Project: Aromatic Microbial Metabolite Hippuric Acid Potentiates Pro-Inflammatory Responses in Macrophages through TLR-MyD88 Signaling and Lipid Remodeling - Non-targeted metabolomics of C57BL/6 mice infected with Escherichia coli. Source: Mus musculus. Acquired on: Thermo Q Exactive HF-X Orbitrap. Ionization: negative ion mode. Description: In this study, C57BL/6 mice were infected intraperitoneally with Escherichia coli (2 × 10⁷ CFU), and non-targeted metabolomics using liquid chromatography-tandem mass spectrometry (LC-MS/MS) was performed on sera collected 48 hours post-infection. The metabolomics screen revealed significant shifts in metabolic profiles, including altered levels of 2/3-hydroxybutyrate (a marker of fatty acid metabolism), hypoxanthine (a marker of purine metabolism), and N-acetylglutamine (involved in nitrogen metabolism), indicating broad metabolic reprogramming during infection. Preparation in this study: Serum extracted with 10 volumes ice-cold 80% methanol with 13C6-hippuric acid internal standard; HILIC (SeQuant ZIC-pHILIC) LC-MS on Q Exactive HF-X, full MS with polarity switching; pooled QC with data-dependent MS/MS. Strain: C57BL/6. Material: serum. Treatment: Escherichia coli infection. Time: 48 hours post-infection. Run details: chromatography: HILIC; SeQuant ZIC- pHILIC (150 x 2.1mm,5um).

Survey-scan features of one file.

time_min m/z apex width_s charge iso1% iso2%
16.34 156.952 8.7e5 10 - - -
16.34 244.932 6.3e5 10 - - -
16.34 304.870 5.5e5 9 - - -
16.34 296.895 4.4e5 12 - - -
16.34 488.783 4.2e5 8 - - -
16.34 554.755 3.9e5 7 - - -
16.34 450.788 2.5e5 7 - - -
16.34 174.952 2.5e5 3 - - -
16.34 384.816 2.4e5 8 - - -
16.34 532.773 2.4e5 6 - - -
16.34 440.803 2.3e5 6 - - -
16.36 448.790 9.2e5 9 - - -
16.36 194.908 3.7e5 12 - - -
16.36 396.825 3.5e5 9 - - -
16.36 462.798 3.2e5 6 - - -
16.36 252.905 2.3e5 12 - - -
16.38 118.958 1.8e6 7 - - -
16.38 234.895 1.3e6 14 - - -
16.38 382.818 1.0e6 9 - - -
16.38 504.757 2.8e5 7 - - -
16.38 570.729 2.7e5 7 - - -
16.40 342.826 1.7e6 11 - - -
16.40 115.076 1.4e6 31 - - -
16.40 464.764 7.9e5 8 - - -
16.40 356.833 3.9e5 9 - - -
16.40 344.824 3.8e5 9 - - -
16.40 282.888 3.0e5 14 - - -
16.40 116.957 2.2e5 7 - - -
16.40 586.703 2.1e5 8 - - -
16.40 334.851 2.1e5 25 - - -
16.42 276.854 2.3e6 12 1 3 21
16.42 398.792 7.4e5 11 - - -
16.42 320.844 6.3e5 14 - - -
16.42 119.002 4.3e5 16 - - -
16.42 412.799 2.5e5 10 - - -
16.42 520.731 2.3e5 7 - - -
16.42 400.790 2.2e5 11 - - -
16.43 480.738 4.9e5 12 - - -
16.43 141.974 4.4e5 15 - - -
16.45 154.916 3.1e6 9 - - -
16.45 138.020 2.8e6 8 - - -
16.45 358.800 1.2e6 14 1 5 32
16.45 174.953 3.3e5 18 - - -
16.45 74.968 3.2e5 16 - - -
16.45 416.764 2.3e5 12 - - -
16.45 262.904 2.1e5 15 - - -
16.47 95.986 4.1e6 16 1 2 7
16.47 219.176 3.8e6 22 - - -
16.47 84.009 3.3e6 19 - - -
16.47 91.022 2.5e6 38 - - -
16.47 260.906 1.3e6 12 - - -
16.47 292.828 9.9e5 11 - - -
16.47 250.869 9.9e5 18 - - -
16.47 216.916 6.3e5 14 - - -
16.47 200.904 6.3e5 12 - - -
16.47 414.766 6.0e5 12 - - -
16.47 156.914 4.3e5 12 - - -
16.47 298.862 3.5e5 10 - - -
16.47 183.965 3.4e5 17 - - -
16.47 294.826 2.7e5 11 - - -
16.47 338.816 2.2e5 14 - - -
16.49 177.931 4.4e5 12 - - -
16.51 101.061 1.3e6 10 - - -
16.51 78.959 9.2e5 7 - - -
16.51 336.818 7.2e5 12 - - -
16.51 374.774 7.1e5 11 - - -
16.51 376.772 2.3e5 11 - - -
16.53 143.108 2.0e6 10 - - -
16.53 121.029 1.7e6 13 - - -
16.53 115.076 1.6e6 8 - - -
16.53 312.869 6.2e5 17 - - -
16.53 496.712 4.3e5 14 - - -
16.53 306.835 4.1e5 16 - - -
16.53 350.825 3.3e5 16 - - -
16.53 388.781 3.2e5 14 - - -
16.53 430.740 2.9e5 10 - - -
16.53 436.774 2.5e5 9 - - -
16.53 510.719 2.2e5 15 - - -
16.53 512.686 2.1e5 10 - - -
16.55 157.123 1.9e6 21 - - -
16.55 174.952 3.0e5 12 - - -
16.59 154.062 2.5e5 22 - - -
16.60 86.975 1.8e6 16 - - -
16.60 78.959 8.6e5 7 - - -
16.60 428.773 2.5e5 18 - - -
16.62 143.108 1.8e6 8 - - -
16.62 87.045 9.6e5 13 - - -
16.62 372.807 3.5e5 20 - - -
16.66 464.789 2.4e5 14 - - -
16.68 290.861 6.1e5 26 - - -
16.68 448.815 5.9e5 10 - - -
16.68 426.833 3.6e5 11 - - -
16.68 486.771 3.2e5 9 - - -
16.68 356.833 2.4e5 10 - - -
16.70 388.877 3.8e5 30 - - -
16.70 470.797 3.3e5 10 - - -
16.72 116.929 1.2e6 9 - - -
16.74 100.986 1.6e6 9 - - -
16.74 101.061 1.3e6 7 - - -
16.74 274.887 5.1e5 16 - - -
16.76 410.859 7.4e5 19 - - -
16.78 212.913 2.0e6 13 - - -
16.78 121.029 1.6e6 23 - - -
16.78 144.975 8.8e5 10 - - -
16.78 432.841 6.9e5 14 - - -
16.78 454.823 2.2e5 15 - - -
16.80 115.076 1.5e6 26 - - -
16.80 586.824 3.2e5 18 - - -
16.80 608.806 2.8e5 28 - - -
16.81 138.020 2.7e6 8 - - -
16.81 157.123 2.0e6 8 - - -
16.81 101.061 1.3e6 6 - - -
16.83 94.992 5.0e5 14 - - -
16.83 236.931 3.5e5 48 - - -
16.85 78.959 1.0e6 11 - - -
16.85 176.961 7.3e5 26 - - -
16.87 143.108 2.0e6 13 - - -
16.87 258.913 4.5e5 28 - - -
16.89 191.020 2.7e6 13 1 6 -
16.89 86.975 1.7e6 17 - - -
16.89 87.045 1.0e6 17 - - -
16.91 116.929 1.5e6 10 - - -
16.93 416.867 6.0e5 39 - - -
16.95 218.921 5.8e5 57 - - -
16.95 592.831 3.7e5 42 - - -
16.98 219.176 3.5e6 7 - - -
16.98 174.952 4.9e5 26 - - -
17.02 156.944 2.9e5 6 - - -
17.04 138.020 2.8e6 10 - - -
17.04 116.929 1.7e6 10 - - -
17.04 394.885 1.2e6 68 - - -
17.04 96.970 1.0e6 106 - - -
17.06 219.176 3.8e6 10 - - -
17.06 234.924 2.2e6 26 - - -
17.06 194.906 1.7e6 34 - - -
17.06 87.045 1.0e6 11 - - -
17.06 129.092 8.5e5 20 - - -
17.06 174.953 5.4e5 26 - - -
17.06 174.960 3.5e5 41 - - -
17.08 91.022 2.6e6 10 - - -
17.10 101.061 1.4e6 14 - - -
17.10 176.961 7.8e5 23 - - -
17.12 78.959 1.1e6 23 - - -
17.16 174.952 5.2e5 13 - - -
17.17 138.020 2.7e6 7 - - -
17.17 372.903 2.3e6 132 - - -
17.17 86.975 1.8e6 7 - - -
17.19 570.849 7.5e5 78 1 4 -
17.23 157.123 2.3e6 20 - - -
17.23 143.108 2.3e6 30 - - -
17.23 101.061 1.3e6 9 - - -
17.23 87.045 1.1e6 17 - - -
17.23 234.936 9.8e5 42 - - -
17.23 94.993 6.0e5 24 - - -
17.25 93.035 3.6e6 16 - - -
17.25 121.029 1.7e6 13 - - -
17.25 116.929 1.6e6 9 - - -
17.25 115.076 1.6e6 18 - - -
17.25 394.873 2.7e5 132 - - -
17.27 91.022 2.5e6 15 - - -
17.27 174.952 5.0e5 15 - - -
17.29 89.024 6.1e5 66 - - -
17.31 234.924 2.1e6 13 - - -
17.33 219.176 3.7e6 6 - - -
17.35 116.929 1.5e6 8 - - -
17.36 196.939 3.8e6 35 1 2 -
17.36 191.020 2.7e6 19 - - -
17.36 86.975 1.9e6 27 1 2 -
17.36 101.061 1.4e6 23 - - -
17.42 175.960 7.7e5 141 - - -
17.44 143.108 2.0e6 8 - - -
17.46 174.953 5.2e5 16 - - -
17.48 174.961 5.2e5 89 - - -
17.52 724.834 2.1e5 97 - - -
17.53 214.937 9.5e5 65 - - -
17.55 219.176 3.7e6 14 - - -
17.55 138.020 2.8e6 9 - - -
17.55 234.924 2.0e6 23 - - -
17.55 87.045 9.6e5 10 - - -
17.57 91.022 2.5e6 13 - - -
17.57 101.061 1.4e6 7 - - -
17.57 548.867 1.3e6 126 - - -
17.57 171.139 8.6e5 69 - - -
17.57 94.993 7.0e5 24 - - -
17.59 121.029 1.7e6 15 - - -
17.59 116.929 1.6e6 15 - - -
17.59 129.092 8.6e5 11 - - -
17.59 334.849 4.2e5 125 - - -
17.61 191.020 2.3e6 14 - - -
17.61 115.076 1.6e6 41 - - -
17.63 87.045 1.0e6 7 - - -
17.69 101.061 1.4e6 10 - - -
17.70 116.929 1.7e6 9 - - -
17.74 138.020 2.8e6 20 - - -
17.74 86.975 1.8e6 10 - - -
17.74 234.936 1.3e6 41 - - -
17.74 87.045 1.1e6 6 - - -
17.74 176.961 8.0e5 8 - - -
17.74 94.990 5.8e5 17 - - -
17.76 219.176 3.6e6 25 - - -
